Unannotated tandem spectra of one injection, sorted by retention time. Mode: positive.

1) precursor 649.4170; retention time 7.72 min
649.415:100 335.258:5 175.134:3 117.095:3 131.076:2 405.213:2 579.336:2 647.436:2 463.249:2 103.043:2 620.415:2 521.293:1 389.257:1 347.167:1 613.409:1 331.211:1 613.898:1 646.476:1 99.085:1 637.389:1 87.051:1 620.919:1

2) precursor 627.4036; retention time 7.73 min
627.402:100 117.095:4 175.136:2 598.397:2 591.891:2 389.253:2 233.179:2 419.227:2 99.085:2 591.388:1 131.074:1 593.348:1 103.043:1 157.108:1 335.190:1 535.312:1 87.049:1 303.144:1 313.199:1 598.903:1 477.269:1 255.160:1

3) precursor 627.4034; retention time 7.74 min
627.402:100 117.095:3 477.269:2 535.308:2 175.137:1 598.400:1 419.230:1 233.179:1 131.075:1 598.901:1 361.186:1 593.348:1 99.085:1 147.069:1 157.128:1 103.045:1 157.107:1 389.251:1 335.190:1 599.402:1 313.203:1 303.142:1

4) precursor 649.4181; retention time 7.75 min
649.416:100 117.094:4 335.258:4 175.137:3 637.373:3 471.382:2 620.413:2 620.915:2 103.044:2 647.430:2 389.255:2 405.213:2 579.337:1 313.202:1 521.291:1 463.251:1 233.176:1 331.215:1 447.296:1 347.169:1 646.472:1 115.080:1

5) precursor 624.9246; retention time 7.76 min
622.028:100 117.095:81 175.138:57 598.401:55 621.416:53 419.226:52 361.184:40 591.386:39 593.347:39 598.907:35 233.178:31 477.269:30 535.302:30 186.129:28 157.108:27 591.894:26 313.204:26 303.142:24 389.253:24 205.108:21 147.069:21 623.028:20

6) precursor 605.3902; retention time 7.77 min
605.388:100 165.094:6 175.137:3 117.095:3 549.321:2 569.377:2 375.201:2 491.282:2 103.041:2 576.386:1 569.878:1 603.408:1 131.076:1 433.237:1 313.204:1 81.036:1 576.891:1 99.085:1 602.378:1 317.157:1 602.055:1 157.129:1

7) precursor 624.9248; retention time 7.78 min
622.030:100 621.418:82 175.137:81 117.096:79 598.403:57 103.043:47 477.268:40 419.226:40 131.073:33 303.143:31 593.343:29 233.182:27 389.254:26 535.313:25 99.085:24 598.900:22 621.917:21 420.227:20 157.125:19 623.034:18 331.206:17 371.245:16

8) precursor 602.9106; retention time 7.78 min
175.137:100 117.095:94 375.202:59 165.095:54 576.389:53 103.043:47 433.241:41 491.281:40 549.328:37 601.378:35 601.352:32 157.123:31 131.074:30 599.405:29 569.377:29 233.181:29 569.874:28 161.083:25 599.887:23 186.127:22 108.089:19 87.049:19

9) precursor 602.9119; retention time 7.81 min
117.096:100 576.391:77 599.911:73 175.137:51 599.409:50 375.202:49 491.281:46 87.051:45 549.325:45 161.086:40 165.096:40 115.081:39 313.200:37 601.404:35 569.387:32 601.368:30 103.046:29 433.240:27 371.242:27 389.253:26 233.178:26 131.073:24

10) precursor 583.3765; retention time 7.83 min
583.377:100 554.372:4 554.876:3 117.095:2 389.208:2 447.257:2 117.057:2 487.324:1 563.344:1 233.179:1 331.213:1 107.091:1 555.377:1 547.865:1 87.050:1 175.134:1 547.367:1 580.372:1 255.164:1 545.361:1 331.174:1 389.252:1

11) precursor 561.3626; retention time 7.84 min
561.362:100 525.353:46 525.855:24 558.356:22 558.691:18 559.368:14 558.024:12 131.075:9 526.355:7 559.030:7 526.859:5 117.096:4 519.311:3

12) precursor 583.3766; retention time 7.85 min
583.376:100 554.379:3 117.095:3 555.377:2 389.216:2 389.251:2 563.338:2 447.259:2 131.075:1 233.177:1 554.873:1 175.101:1 448.269:1 505.291:1 548.372:1 506.301:1 525.348:1 547.369:1 547.874:1 429.287:1 371.228:1 528.017:1

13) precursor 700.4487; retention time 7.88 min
700.448:100 175.135:5 117.095:4 131.074:3 664.440:3 333.153:2 671.445:2 233.178:2 565.319:2 108.092:2 133.089:2 99.086:2 186.129:2 664.943:1 157.125:1 623.357:1 391.202:1 447.301:1 697.447:1 698.431:1 665.446:1 683.417:1

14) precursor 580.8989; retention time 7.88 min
554.372:100 563.333:83 117.095:80 233.180:62 331.218:59 554.874:58 555.373:56 579.348:51 505.304:49 175.138:43 447.295:39 577.383:38 99.087:38 447.257:38 389.224:36 547.376:36 175.100:35 331.179:35 157.127:34 117.058:33 176.145:32 115.079:29

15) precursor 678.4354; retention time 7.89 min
678.436:100 131.074:5 642.427:5 117.095:5 676.422:3 175.135:3 642.931:3 675.449:2 233.177:2 99.085:2 389.252:1 87.050:1 463.253:1 405.218:1 521.283:1 429.290:1 115.079:1 108.090:1 643.426:1 387.191:1 649.431:1

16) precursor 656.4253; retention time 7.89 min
656.422:100 620.418:6 117.095:5 131.075:5 620.915:4 621.413:2 175.139:1 653.400:1 477.264:1 654.412:1 233.175:1 103.079:1 331.224:1 255.153:1 389.256:1 189.117:1 137.113:1 186.128:1

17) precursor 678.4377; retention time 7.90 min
678.437:100 117.095:3 175.137:3 405.210:3 233.177:3 103.045:3 642.430:2 131.074:2 649.941:2 99.085:2 389.252:2 676.478:1 108.091:1 463.252:1 642.926:1 637.376:1 675.432:1 676.442:1 59.057:1 331.210:1 137.112:1 87.051:1

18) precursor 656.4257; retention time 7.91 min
656.423:100 117.096:6 175.136:4 620.415:3 157.108:2 131.073:2 593.348:2 233.177:2 620.914:2 535.306:2 115.079:2 627.423:2 627.933:2 419.224:2 103.041:1 371.243:1 477.262:1 99.085:1 654.418:1 186.127:1 389.254:1 621.409:1

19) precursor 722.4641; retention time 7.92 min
722.463:100 117.095:7 175.136:7 233.180:5 667.391:3 389.253:2 447.298:2 99.084:2 131.072:2 377.181:2 719.488:2 133.090:2 435.218:2 551.299:2 693.461:2 157.107:2 686.409:2 686.937:2 103.043:2 115.079:2 180.089:2 609.351:2

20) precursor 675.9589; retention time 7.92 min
117.095:100 175.137:94 313.200:44 347.176:44 649.439:40 672.437:39 389.251:37 672.950:33 131.073:33 521.297:29 642.426:29 157.126:29 405.212:28 103.045:26 233.177:26 637.378:26 87.048:26 673.431:25 463.253:25 371.243:25 186.124:24 99.086:24

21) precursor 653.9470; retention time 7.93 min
117.095:100 175.137:63 419.224:36 361.187:35 233.178:32 627.422:26 650.429:25 477.267:25 103.044:22 186.128:21 535.312:21 389.249:21 157.127:20 620.413:20 651.387:19 627.919:18 593.354:18 331.209:17 650.922:15 303.148:14 313.198:13 291.216:13

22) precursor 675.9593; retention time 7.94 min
117.096:100 175.137:69 672.445:47 233.177:35 642.433:33 405.209:31 637.382:30 579.341:25 157.126:24 463.256:24 115.081:23 347.171:21 103.044:20 157.106:20 673.449:20 133.089:20 331.211:19 521.295:19 649.442:18 131.076:17 99.087:16 649.939:16

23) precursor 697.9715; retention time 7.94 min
694.462:100 694.969:52 693.961:43 117.095:40 175.137:25 671.449:21 115.079:17 681.406:17 449.232:16 103.043:14 695.475:14 507.280:11 391.197:11 447.294:11 233.179:10 371.240:9 565.320:9 131.073:9 103.080:8 623.362:8 389.258:8 695.968:7

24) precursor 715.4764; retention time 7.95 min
715.473:100 117.096:10 306.282:10 175.137:6 712.448:5 711.939:5 711.453:4 363.198:3 99.085:3 233.177:3 87.046:3 678.439:3 479.277:3 131.073:3 133.089:3 157.109:3 308.301:3 713.962:2 435.225:2 215.147:2 307.282:2 421.241:2

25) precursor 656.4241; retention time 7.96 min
656.424:100 117.095:4 175.136:3 103.044:2 361.186:2 651.394:2 419.228:2 627.424:2 233.177:2 186.129:2 593.355:2 535.310:2 157.106:1 331.210:1 389.253:1 477.271:1 371.248:1 99.084:1 115.079:1 313.197:1 447.290:1 157.125:1

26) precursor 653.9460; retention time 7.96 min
175.137:100 117.094:95 651.391:56 650.432:47 361.182:39 477.265:39 593.353:39 233.178:37 652.395:35 627.423:33 157.127:32 419.222:30 535.309:29 447.296:26 627.927:26 99.086:25 291.217:24 303.147:24 313.202:24 131.075:23 389.252:23 186.128:21

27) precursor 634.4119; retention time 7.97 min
634.411:100 175.136:4 605.411:3 433.245:2 549.329:2 607.367:2 491.285:2 375.199:1 631.446:1 103.043:1 117.096:1 605.912:1 606.413:1 255.161:1 389.251:1 87.050:1 115.080:1 179.101:1 186.125:1 233.175:1 608.372:1 313.203:1

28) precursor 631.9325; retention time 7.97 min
117.095:100 175.137:65 605.411:34 103.043:33 375.202:33 549.327:32 491.287:31 433.244:31 628.415:28 598.901:28 233.176:27 598.403:24 157.126:22 607.377:22 131.075:22 630.382:21 313.203:21 87.049:19 99.084:19 317.163:18 81.038:17 389.252:16

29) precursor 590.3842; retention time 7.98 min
590.383:100 554.373:33 554.875:18 555.375:12 117.096:6 131.076:4 447.290:3 505.333:3 587.390:3 588.359:3 175.137:3 331.203:3 555.871:2 107.091:2 255.157:2 461.276:2 233.174:2 389.254:2 443.263:2 87.052:2 487.326:2 223.130:2

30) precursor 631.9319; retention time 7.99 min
175.137:100 117.097:95 628.415:62 605.403:57 549.322:50 491.283:48 233.178:41 87.049:41 157.126:39 433.238:39 605.908:35 607.369:33 103.043:32 331.214:31 447.300:30 375.201:30 161.084:30 108.090:28 550.333:28 115.081:24 608.367:23 99.085:23

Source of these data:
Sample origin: Mus musculus
Acquired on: impact
Method: LC-MS C18 positive ESI, maXis Impact
Health: healthy
Extract: 50% methanol
Time: day 0 post-infection
Infection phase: pre
Treatment: uninfected control
Latitude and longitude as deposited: 32.84 N, 117.26 W
Material: feces
Accession: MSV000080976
